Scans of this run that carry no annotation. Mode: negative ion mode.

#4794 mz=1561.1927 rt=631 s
715.5779 999
168.0425 611
279.2332 265
283.2644 106
770.5695 57

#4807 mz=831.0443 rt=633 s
279.2336 999
283.2647 354
280.2371 142
61.0072 118
302.2383 117
713.0966 53
654.1591 50
437.4077 50
796.9414 48
270.8818 47
789.7094 46
226.0208 45

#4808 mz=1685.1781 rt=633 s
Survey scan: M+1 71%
279.2329 999
283.2642 453
280.2362 323
713.2503 248
438.3038 184
1453.1913 181
1619.0986 179
777.0920 164
523.2694 155
434.2007 148
211.4150 137

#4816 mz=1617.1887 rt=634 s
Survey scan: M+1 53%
279.2330 999
283.2642 357
280.2366 188
770.5713 105
284.2674 93
771.5771 83

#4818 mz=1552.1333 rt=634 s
303.2331 999
283.2643 674
766.5406 170
259.2426 92
480.3095 85
140.0111 50
196.0375 44

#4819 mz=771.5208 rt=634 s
279.2330 999
280.2363 471
283.2646 362
284.2675 206
78.9581 72
168.0426 70
61.0064 56

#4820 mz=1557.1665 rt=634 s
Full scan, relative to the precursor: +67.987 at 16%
279.2330 999
283.2643 430
280.2363 212
284.2675 122
770.5655 62
771.5802 56
303.2318 47
168.0420 43

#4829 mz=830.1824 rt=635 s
279.2336 999
283.2650 422
302.2445 143
61.0057 129
711.0261 112
279.2036 90
483.4585 70
97.0674 61

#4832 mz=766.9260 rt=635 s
303.2329 999
283.2643 918
60.9977 153
140.0118 114
196.0381 108
78.9581 93
259.2430 92
304.2371 73
146.8440 67
364.0636 51
242.3056 51
174.2005 47

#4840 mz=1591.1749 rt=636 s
279.2335 999
281.2491 781
283.2657 604
303.2342 322
255.2324 320
280.2358 211
282.2534 160
711.3896 130
745.5488 104
284.2670 94
771.5713 84
224.0695 81
770.5838 80
1160.8943 78
265.9213 77
153.8206 75
261.0379 72
327.2338 69
289.4612 67
160.1502 66
159.5857 64

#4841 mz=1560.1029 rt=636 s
303.2334 999
283.2650 797
329.2495 368
309.2802 194
792.5577 120
140.0113 98
259.2434 97
196.0372 93
766.5391 87
480.3090 55

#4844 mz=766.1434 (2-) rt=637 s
303.2332 999
283.2649 686
259.2446 77
140.0112 69
480.3081 69
196.0383 63

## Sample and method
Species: Mus musculus
MS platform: Thermo Q Exactive HF-X Orbitrap
Method: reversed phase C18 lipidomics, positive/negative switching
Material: liver
Strain: C57BL/6J
Genotype: wild type
Extract: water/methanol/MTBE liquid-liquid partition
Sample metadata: chromatography: Reversed phase; Acquity BEH C18 (100 x 2.1mm, 1.7um)
Title: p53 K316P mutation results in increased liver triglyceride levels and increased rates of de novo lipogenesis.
